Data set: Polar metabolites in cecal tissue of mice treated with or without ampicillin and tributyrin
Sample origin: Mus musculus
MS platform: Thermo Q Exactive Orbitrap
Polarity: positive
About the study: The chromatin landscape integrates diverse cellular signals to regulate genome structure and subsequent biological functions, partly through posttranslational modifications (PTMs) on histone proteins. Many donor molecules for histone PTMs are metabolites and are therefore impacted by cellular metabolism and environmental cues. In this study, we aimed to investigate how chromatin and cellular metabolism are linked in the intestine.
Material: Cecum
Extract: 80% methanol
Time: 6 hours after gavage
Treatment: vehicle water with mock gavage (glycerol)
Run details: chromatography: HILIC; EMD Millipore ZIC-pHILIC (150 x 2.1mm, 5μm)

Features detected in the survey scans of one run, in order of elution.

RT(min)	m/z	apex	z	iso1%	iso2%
10.05	106.086	2.0e5	-	-	-
10.05	58.065	1.5e5	-	-	-
10.05	155.107	9.7e4	-	-	-
10.05	198.076	9.7e4	-	-	-
10.05	207.159	8.5e4	-	-	-
10.05	84.056	8.0e4	-	-	-
10.05	277.199	7.8e4	-	-	-
10.05	308.091	7.6e4	-	-	-
10.05	342.202	6.9e4	-	-	-
10.05	278.223	6.2e4	-	-	-
10.08	84.044	6.4e5	-	-	-
10.08	100.075	4.5e5	-	-	-
10.08	126.055	1.6e5	-	-	-
10.08	262.069	1.3e5	-	-	-
10.08	264.098	9.3e4	-	-	-
10.08	163.073	7.2e4	-	-	-
10.09	446.196	5.1e5	1	20	4
10.09	486.189	1.7e5	-	-	-
10.11	246.095	3.1e5	-	-	-
10.11	83.060	2.9e5	-	-	-
10.11	229.118	2.3e5	-	-	-
10.11	95.060	2.2e5	-	-	-
10.11	160.133	1.6e5	-	-	-
10.11	294.154	1.4e5	-	-	-
10.11	197.092	1.2e5	-	-	-
10.11	198.087	1.2e5	-	-	-
10.11	208.064	1.1e5	-	-	-
10.11	129.066	9.6e4	-	-	-
10.11	226.180	9.4e4	-	-	-
10.11	233.113	9.1e4	-	-	-
10.11	168.096	6.8e4	-	-	-
10.11	228.123	5.8e4	-	-	-
10.11	115.050	5.5e4	-	-	-
10.12	555.318	5.7e4	1	32	-
10.14	114.055	6.4e5	-	-	-
10.14	113.107	5.6e5	1	9	-
10.14	132.065	5.1e5	-	-	-
10.14	193.097	2.5e5	-	-	-
10.14	264.144	2.0e5	-	-	-
10.14	272.125	8.5e4	-	-	-
10.14	210.124	7.6e4	-	-	-
10.14	88.050	7.0e4	-	-	-
10.14	127.050	6.2e4	-	-	-
10.14	275.160	5.8e4	-	-	-
10.18	104.107	4.4e5	-	-	-
10.18	120.065	1.5e5	-	-	-
10.18	236.149	7.0e4	-	-	-
10.21	246.134	2.9e5	1	12	-
10.21	186.087	2.2e5	-	-	-
10.21	512.174	6.1e4	-	-	-
10.24	139.098	1.9e5	-	-	-
10.24	245.161	1.3e5	-	-	-
10.24	205.101	8.5e4	-	-	-
10.24	217.118	8.3e4	-	-	-
10.24	185.128	7.0e4	-	-	-
10.24	285.083	6.0e4	-	-	-
10.24	246.145	5.7e4	-	-	-
10.24	223.107	5.6e4	-	-	-
10.27	152.038	2.7e5	-	-	-
10.27	134.027	1.7e5	-	-	-
10.27	120.102	6.3e4	-	-	-
10.30	266.075	6.0e5	1	12	-
10.30	168.065	4.3e5	1	9	-
10.30	129.102	3.4e5	-	-	-
10.30	89.071	8.2e4	-	-	-
10.30	113.047	7.7e4	-	-	-
10.30	105.067	6.8e4	-	-	-
10.30	128.107	5.7e4	-	-	-
10.30	138.066	5.6e4	-	-	-
10.30	245.090	5.4e4	-	-	-
10.30	283.052	5.3e4	-	-	-
10.31	455.181	4.2e5	1	20	3
10.31	509.161	1.3e5	1	22	13
10.33	124.087	1.3e5	-	-	-
10.33	226.107	9.2e4	-	-	-
10.33	125.107	8.8e4	-	-	-
10.33	133.061	7.2e4	-	-	-
10.33	139.050	6.1e4	-	-	-
10.33	227.102	5.5e4	-	-	-
10.34	464.207	3.6e5	1	21	-
10.34	477.163	1.3e5	1	19	-
10.37	282.049	4.8e5	-	-	-
10.37	188.092	1.2e5	-	-	-
10.37	201.160	1.1e5	-	-	-
10.37	238.107	9.3e4	-	-	-
10.37	234.097	6.9e4	-	-	-
10.37	231.134	6.6e4	-	-	-
10.37	612.285	6.5e4	-	-	-
10.40	104.107	5.6e5	-	-	-
10.40	154.097	1.3e5	-	-	-
10.40	179.131	1.1e5	-	-	-
10.40	105.067	1.0e5	-	-	-
10.40	130.142	7.0e4	-	-	-
10.40	260.092	6.7e4	-	-	-
10.43	130.123	3.5e5	-	-	-
10.43	219.134	2.0e5	-	-	-
10.43	224.092	1.8e5	-	-	-
10.43	112.087	1.5e5	-	-	-
10.43	395.142	8.7e4	-	-	-
10.43	215.094	7.0e4	-	-	-
